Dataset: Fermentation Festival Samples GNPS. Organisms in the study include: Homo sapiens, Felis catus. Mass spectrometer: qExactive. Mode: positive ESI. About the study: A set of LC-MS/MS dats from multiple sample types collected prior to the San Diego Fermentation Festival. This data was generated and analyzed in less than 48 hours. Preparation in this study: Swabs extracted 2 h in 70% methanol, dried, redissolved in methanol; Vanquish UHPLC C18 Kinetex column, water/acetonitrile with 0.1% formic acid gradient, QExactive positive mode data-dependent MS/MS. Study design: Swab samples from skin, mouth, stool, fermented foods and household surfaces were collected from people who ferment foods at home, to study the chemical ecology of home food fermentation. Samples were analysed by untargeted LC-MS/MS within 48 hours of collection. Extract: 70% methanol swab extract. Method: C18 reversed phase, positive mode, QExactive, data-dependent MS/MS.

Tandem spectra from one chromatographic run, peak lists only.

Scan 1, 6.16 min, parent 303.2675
Product m/z Abund
103.0392    14
105.0701    39
107.0858    42
109.1014    45
117.0699    16
119.0856    49
121.0649    26
121.1013    83
123.0805    33
123.1168    23
131.0855    44
133.1011    59
135.1168    51
137.0959    21
145.0858    12
145.1009    52
147.1166    36
149.1325    20
159.1167    39
161.1323    18
173.1323    38
175.1479    17
187.1478    21
189.1635    16
201.1631    12
203.1790    13
285.2573    72
303.2677    100

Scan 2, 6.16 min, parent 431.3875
Product m/z Abund
105.0701    16
107.0858    12
109.1014    18
111.1171    11
121.1012    12
123.1169    13
133.0859    12
133.1011    18
135.1167    17
145.1009    18
147.1167    17
149.1323    13
151.0752    29
159.1166    49
161.1324    17
173.1322    18
175.1478    9
177.1268    10
187.1479    20
199.1477    11
201.1636    21
213.1634    23
215.1790    10
227.1792    11
241.1946    14
255.2104    18
395.3667    79
413.3773    100

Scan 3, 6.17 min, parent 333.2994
Product m/z Abund
107.0705    17
133.0859    54
151.0963    100

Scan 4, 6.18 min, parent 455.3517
Product m/z Abund
119.0855    5
133.0859    5
133.1010    5
135.1168    4
163.1481    5
189.1635    34
207.1741    100
215.1430    7
229.1584    70
231.1738    8
233.1532    38
247.1689    26
419.3304    6
437.3410    50
455.3525    37

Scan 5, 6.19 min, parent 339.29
Product m/z Abund
105.0702    21
107.0857    47
109.1014    74
111.1169    17
113.0599    51
117.0701    10
119.0856    29
121.1013    100
123.1168    28
131.0853    22
133.1011    35
135.1166    48
137.1324    13
145.1010    25
147.1167    27
149.1324    32
151.1480    11
159.1169    15
161.1320    20
163.1480    18
173.1327    15
175.1481    16
203.1793    10
247.2417    16
263.2358    11
285.2576    17
303.2672    18
321.2784    18

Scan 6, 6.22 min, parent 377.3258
Product m/z Abund
107.0706    12
133.0859    100
151.0964    17
177.1117    13
195.1226    32

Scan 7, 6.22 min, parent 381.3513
Product m/z Abund
105.0703    26
107.0857    23
109.1014    30
111.1170    15
117.0700    14
119.0856    15
121.1011    17
123.1168    17
131.0855    21
133.1011    55
135.1167    14
137.1324    11
145.1010    84
147.1167    55
149.1325    13
157.1011    16
159.1167    87
161.1322    22
173.1325    27
185.1324    12
187.1476    9
199.1482    18
201.1632    10
213.1639    13
227.1784    9
241.1950    14
255.2101    17
381.3510    100

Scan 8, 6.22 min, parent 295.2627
Product m/z Abund
105.0701    6
107.0859    6
109.1015    11
113.0599    100
119.0856    6
121.1014    7
123.1171    5
133.1013    7
135.1166    5
277.2524    6
295.2625    10

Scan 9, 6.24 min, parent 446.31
Product m/z Abund
125.0597    5
179.0701    36
197.0808    5
207.0650    100
225.0754    24
281.1380    12

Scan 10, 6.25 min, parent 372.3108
Product m/z Abund
105.0701    11
107.0859    31
109.1015    100
111.1170    12
115.0754    5
119.0855    22
121.1012    55
123.1169    66
133.0858    8
133.1011    42
135.1169    36
137.0965    5
137.1323    27
147.1166    43
149.1324    45
151.1481    24
155.1430    9
161.1324    50
163.1479    39
165.1639    20
175.1480    39
177.1630    9
179.1791    13
189.1632    24
245.2260    99
263.2365    95
286.0094    5
337.2731    57

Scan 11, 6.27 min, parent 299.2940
Product m/z Abund
109.1014    100
111.1170    26
123.1169    40
125.1324    5
137.1323    13
151.1479    4

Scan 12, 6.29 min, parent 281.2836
Product m/z Abund
107.0858    6
109.1014    100
111.1171    27
119.0857    6
121.1017    7
123.1169    48
125.1326    8
133.1011    4
135.1167    4
137.1322    16
147.1164    8
151.1478    6
161.1320    6
163.1481    4
175.1480    4
245.2261    9
281.2830    22

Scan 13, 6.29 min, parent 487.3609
Product m/z Abund
423.3251    18
469.3307    53
487.3600    100

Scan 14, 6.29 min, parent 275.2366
Product m/z Abund
105.0701    46
107.0493    21
107.0857    50
109.0650    15
109.1014    56
117.0702    26
119.0856    55
121.0650    47
121.1013    97
123.0804    45
123.1168    20
131.0854    55
133.1011    52
135.0803    19
135.1167    69
137.0958    24
137.1323    15
145.1009    47
147.1167    32
149.1323    34
159.1167    36
161.1323    23
173.1323    32
175.1478    22
187.1481    20
193.1586    22
257.2257    43
275.2363    100

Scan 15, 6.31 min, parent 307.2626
Product m/z Abund
105.0703    14
107.0706    22
107.0858    51
109.1014    100
111.1171    10
119.0857    16
121.1012    67
123.1169    56
131.0856    14
133.1011    20
135.1168    58
137.1324    19
145.1012    19
147.1170    16
149.0960    14
149.1324    25
151.1481    11
153.1272    45
159.1166    17
163.1115    17
163.1480    17
173.1323    17
177.1274    10
181.1587    13
191.1791    11
271.2432    13
289.2518    22
307.2638    43

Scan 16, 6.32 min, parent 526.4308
Product m/z Abund
111.1171    5
133.0859    100
149.0599    7
177.1120    22
341.3039    10

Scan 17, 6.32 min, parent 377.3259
Product m/z Abund
107.0706    11
133.0859    100
151.0964    17
177.1120    11
195.1226    26

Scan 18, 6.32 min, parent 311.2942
Product m/z Abund
101.0601    9
107.0858    90
109.1014    74
111.0806    34
111.1171    34
115.0753    14
121.1013    94
123.1170    36
125.0960    40
125.1323    10
129.0909    10
135.1167    100
137.1324    18
139.1116    42
149.1324    84
153.0910    12
153.1272    32
163.1480    53
167.1432    18
177.1635    39
181.0860    14
181.1586    15
191.1791    27
195.1741    10
205.1949    17
219.2101    15
275.2728    45
293.2834    14

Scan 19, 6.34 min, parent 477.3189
Product m/z Abund
133.0860    9
197.0783    100
411.1266    5
431.1545    10
477.3219    25

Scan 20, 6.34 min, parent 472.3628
Product m/z Abund
103.0756    5
107.0858    6
109.1015    12
111.0805    13
111.1170    14
119.0853    7
121.0650    4
121.1013    9
123.1169    9
125.1326    5
133.1012    13
135.0803    5
135.1169    8
139.0752    4
147.1165    11
149.1327    8
151.1115    6
157.0858    41
161.1324    9
163.1483    7
165.1273    5
175.0964    100
175.1477    9
189.1636    6
245.2265    16
263.2363    12
454.3402    6
472.3687    26

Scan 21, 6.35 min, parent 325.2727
Product m/z Abund
105.0702    10
107.0858    51
109.1014    61
119.0857    13
121.1013    74
123.1170    35
131.0855    16
133.1012    21
135.1168    41
137.1324    19
145.1013    17
147.1169    14
149.0961    17
149.1324    52
159.1168    14
163.1112    17
163.1480    13
167.1429    98
173.1323    13
177.1276    9
181.1217    12
195.1374    10
261.2570    14
271.2411    18
279.2678    41
289.2517    26
307.2628    60
325.2709    100

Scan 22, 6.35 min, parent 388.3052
Product m/z Abund
107.0858    21
109.1014    100
111.1169    8
121.1013    68
123.1169    40
135.1167    56
137.1323    22
149.1323    22
151.1479    11
163.1477    7
177.1632    4
191.1794    4
233.2262    17
251.2368    22

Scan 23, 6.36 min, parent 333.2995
Product m/z Abund
105.0332    5
107.0704    20
119.0860    4
133.0859    58
135.1169    4
149.0595    26
150.0630    26
151.0965    100

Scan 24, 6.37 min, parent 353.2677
Product m/z Abund
107.0493    18
107.0858    15
109.1014    52
113.0599    100
119.0857    5
121.1013    23
123.1169    16
133.1010    4
135.1166    18
137.1325    6
149.1324    9
167.0696    4
275.2370    22
293.2472    14
353.2647    8

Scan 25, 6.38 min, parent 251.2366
Product m/z Abund
107.0857    16
109.0649    1
109.1014    24
111.0806    6
111.1171    6
119.0858    1
121.1012    28
123.1168    10
135.1167    27
137.1324    7
138.9382    1
149.1325    10
151.1478    5
152.0470    2
163.1474    2
177.1640    1
191.1794    8
198.1271    2
233.1906    2
233.2269    14
251.2367    100

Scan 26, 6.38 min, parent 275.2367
Product m/z Abund
105.0702    9
107.0494    100
107.0856    11
109.0653    10
109.1015    18
117.0703    5
119.0854    15
121.0649    6
121.1013    17
123.0806    5
123.1172    8
131.0855    11
133.1010    9
135.0802    6
135.1168    14
145.1011    6
149.1326    6
159.1169    7
163.1478    5
275.2365    27

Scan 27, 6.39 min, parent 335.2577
Product m/z Abund
105.0702    12
107.0494    100
107.0857    15
109.0651    12
109.1014    21
119.0857    15
121.0649    8
121.1012    20
123.0804    9
123.1167    10
131.0858    11
133.1012    11
135.0802    10
135.1167    19
137.1324    6
145.1012    8
147.1168    8
149.0960    7
149.1324    13
159.1166    6
161.1326    6
163.1479    17
173.1321    6
175.1474    5
177.1631    8
275.2367    62
275.2727    28
335.2531    9

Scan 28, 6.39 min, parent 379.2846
Product m/z Abund
105.0703    31
107.0860    30
109.1014    100
113.0599    13
117.0702    7
119.0854    31
121.0649    8
121.1014    55
123.1169    63
131.0857    27
133.1008    38
135.1170    33
137.1325    21
145.1010    26
147.1168    35
149.0957    7
149.1318    21
159.1163    29
161.1321    18
163.1483    16
173.1323    15
175.1482    7
185.1323    13
187.1479    16
199.1476    14
227.1787    7
283.2411    7
301.2533    44

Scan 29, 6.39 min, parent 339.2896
Product m/z Abund
105.0703    7
107.0857    40
109.1014    100
111.0804    12
111.1170    20
113.0599    66
119.0855    13
121.1013    100
123.1170    42
125.0964    11
131.0856    12
133.1009    23
135.1168    76
137.1324    23
145.1010    12
147.1164    12
149.1323    32
151.1479    6
159.1165    7
163.1479    19
247.2413    12
259.2421    6
261.2575    6
284.1648    6
285.2571    7
303.2665    12
321.2801    23
339.2884    38

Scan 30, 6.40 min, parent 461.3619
Product m/z Abund
107.0858    5
109.0650    7
109.1014    5
135.1167    6
153.0909    100
179.1064    8
275.2732    7
415.3567    16
443.3521    15

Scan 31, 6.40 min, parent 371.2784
Product m/z Abund
103.0392    7
107.0858    29
109.1014    100
111.1169    7
113.0234    4
121.1012    56
123.1169    39
125.0961    5
135.1167    46
137.1324    14
149.1325    21
151.1480    6
163.1482    6
177.1637    4
233.2262    7
251.2367    5
285.0090    21
353.2660    9

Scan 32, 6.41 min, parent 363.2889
Product m/z Abund
105.0702    37
107.0858    33
109.1015    41
117.0699    13
119.0856    49
121.1013    100
123.1168    23
131.0854    43
133.1011    60
135.1167    51
145.1010    49
147.1166    34
149.0231    28
149.1324    27
159.1167    33
161.1324    20
163.1477    20
173.1323    42
175.1478    14
177.1637    13
187.1483    21
189.1637    11
201.1636    15
203.1795    13
205.1941    13
245.2264    11
275.2734    13
285.2574    48

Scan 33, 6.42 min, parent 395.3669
Product m/z Abund
105.0701    29
107.0858    24
109.1014    28
111.1170    19
117.0699    14
119.0856    15
121.1012    16
123.1169    20
131.0855    22
133.1011    60
135.1167    14
137.1324    10
145.1010    97
147.1167    62
149.1324    12
157.1011    18
159.1167    91
161.1323    21
173.1323    32
185.1323    11
187.1479    10
199.1479    19
201.1635    9
213.1634    17
227.1789    11
241.1946    14
255.2103    15
395.3667    100

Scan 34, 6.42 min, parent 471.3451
Product m/z Abund
383.3302    17
425.3408    22
435.3247    5
453.3358    100

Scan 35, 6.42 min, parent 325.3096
Product m/z Abund
101.0601    16
107.0858    34
109.1014    47
111.0803    5
111.1171    17
121.1013    100
123.1169    24
125.1324    4
135.1167    78
137.1324    10
149.1323    29
151.1484    4
163.1477    8
245.2258    8
289.2884    15
307.2977    9
325.3098    10

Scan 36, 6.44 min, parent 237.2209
Product m/z Abund
107.0858    70
109.1014    49
111.0442    6
111.0805    12
111.1169    16
113.0962    4
121.1013    62
123.1169    36
125.0960    8
135.0803    5
135.1167    78
137.1324    22
139.0515    5
139.1119    7
149.1324    62
151.1479    6
153.0909    4
153.1271    4
163.1478    34
167.1432    4
177.1635    14
219.2104    100
237.2209    91

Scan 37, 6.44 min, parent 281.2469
Product m/z Abund
109.1014    19
111.1169    6
119.0857    4
123.1168    11
133.1011    5
147.1167    4
161.1323    4
245.2268    5
253.2522    100

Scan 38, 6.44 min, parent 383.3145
Product m/z Abund
105.0700    7
107.0856    13
109.0654    3
109.1014    23
111.0808    1
111.1174    4
119.0855    9
121.1013    26
123.1170    11
125.0964    1
133.1011    12
135.1168    19
137.0965    3
137.1329    4
147.1167    8
149.1320    9
159.1174    1
161.1324    7
163.1488    3
175.1480    5
177.1642    3
191.1802    4
205.1958    4
287.2736    3
305.2835    5
347.2952    3
365.3102    6
383.3152    100

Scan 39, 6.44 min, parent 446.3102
Product m/z Abund
125.0961    10
151.0753    11
179.0700    28
197.0806    29
207.0651    10
225.0755    100
243.0862    4
253.1432    6

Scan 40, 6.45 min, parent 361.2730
Product m/z Abund
105.0701    41
107.0494    100
107.0858    35
109.0652    11
109.1014    46
117.0700    28
119.0856    34
121.0649    42
121.1012    52
123.1168    15
129.0698    16
131.0854    37
133.1011    23
135.0804    38
135.1166    34
143.0854    12
145.1010    26
147.1167    21
149.0960    12
149.1322    12
157.1010    14
159.1164    11
161.1324    16
165.1273    22
171.1165    20
185.1320    12
205.1584    38
301.2527    14

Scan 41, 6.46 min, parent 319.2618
Product m/z Abund
105.0702    36
107.0495    17
107.0858    53
109.1015    54
113.0599    66
117.0700    17
119.0855    34
121.1013    100
123.1170    33
131.0855    29
133.1012    42
135.1168    82
137.1322    18
145.1011    31
147.1169    28
149.1324    27
159.1167    20
161.1325    22
171.1169    17
173.1328    18
175.1480    18
185.1325    15
187.1483    16
199.1474    13
219.2104    57
283.2409    19
301.2528    34
319.2620    30

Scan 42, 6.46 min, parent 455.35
Product m/z Abund
107.0857    5
109.1014    10
111.0808    6
119.0857    4
121.1012    11
123.1169    15
133.0860    6
133.1010    5
135.1166    11
137.1323    7
149.1322    5
187.1481    5
229.1944    5
231.2104    6
243.2103    8
245.2260    100
255.2108    4
269.2258    19
299.2000    4
325.2883    27
409.3469    7
437.3417    9
455.3510    9

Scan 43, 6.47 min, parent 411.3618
Product m/z Abund
107.0858    5
109.1014    7
121.1013    5
123.1170    5
133.1012    6
135.1167    7
145.1011    7
147.1167    6
149.1323    5
157.1011    18
159.1167    12
161.1323    5
163.1479    5
171.1167    6
173.1323    5
175.1114    6
185.1324    5
197.1324    7
199.1480    7
211.1479    9
213.1635    5
225.1634    6
229.1585    5
239.1793    6
252.1873    5
253.1947    9
393.3511    47
411.3612    100

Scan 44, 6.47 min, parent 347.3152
Product m/z Abund
107.0704    19
107.0855    7
109.1017    5
111.1168    6
119.0857    5
121.1014    7
123.1169    5
133.0859    62
135.1166    7
151.0965    100
174.1275    6

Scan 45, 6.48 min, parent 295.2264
Product m/z Abund
101.0237    77
105.0702    28
107.0858    41
109.0648    17
109.1015    74
111.1168    20
119.0857    36
121.1014    56
123.0806    20
123.1169    36
125.0962    21
127.1119    21
133.1010    61
135.1169    39
137.0960    25
147.1171    42
149.1326    31
151.0756    18
151.1118    38
161.1323    21
165.1271    30
179.1429    63
193.1219    16
249.2210    18
259.2046    16
259.2411    18
277.2157    100
295.2301    53

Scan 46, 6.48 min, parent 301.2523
Product m/z Abund
105.0703    27
107.0494    100
107.0858    31
109.0648    10
109.1014    40
117.0700    25
119.0857    27
121.0648    38
121.1012    50
123.1168    13
129.0699    12
131.0855    34
133.1011    25
135.0804    28
135.1167    35
143.0854    13
145.1012    21
147.1167    17
149.1322    10
157.1012    10
159.1166    13
161.1324    11
165.1272    11
171.1166    15
185.1323    12
205.1580    17
283.2413    12
301.2520    27

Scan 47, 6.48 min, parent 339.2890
Product m/z Abund
107.0858    30
109.1014    100
111.1170    11
121.1013    77
123.1169    35
135.1167    53
137.1324    9
149.1324    16
163.1481    5
261.2578    7
279.2685    5

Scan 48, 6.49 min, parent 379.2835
Product m/z Abund
103.0392    11
105.0701    16
107.0494    20
107.0857    17
109.1014    19
113.0599    100
117.0700    9
119.0856    13
121.0649    9
121.1012    46
123.1169    12
131.0856    16
133.1011    17
135.0805    8
135.1168    45
137.1323    10
145.1011    12
147.1166    12
149.1324    13
159.1167    9
161.1323    9
171.1164    9
175.1481    8
185.1323    8
219.2104    39
245.2260    8
283.2416    8
301.2512    8

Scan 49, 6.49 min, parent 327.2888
Product m/z Abund
107.0861    15
109.1014    100
111.1170    62
113.0963    32
119.0854    10
121.1013    39
123.1169    48
125.0962    12
125.1324    14
127.1118    13
133.1015    23
135.1170    29
137.1322    26
139.1116    13
147.1169    23
149.1326    24
151.1478    16
161.1322    20
163.1474    19
165.1274    10
165.1634    12
175.1480    14
177.1640    18
189.1632    11
191.1795    15
263.2732    18
273.2571    18
291.2679    33

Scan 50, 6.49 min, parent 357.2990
Product m/z Abund
103.0393    4
107.0857    19
109.1014    100
111.1170    10
121.1012    57
123.1168    37
135.1167    40
137.1322    11
149.1323    16
158.9960    8
163.1480    7
253.2518    9
261.2573    7
279.2687    6

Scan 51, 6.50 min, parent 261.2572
Product m/z Abund
107.0857    30
109.1014    50
121.1012    90
123.1169    30
135.1166    63
137.1322    9
149.0232    19
149.1324    29
163.1476    9
243.2100    4
261.2570    100
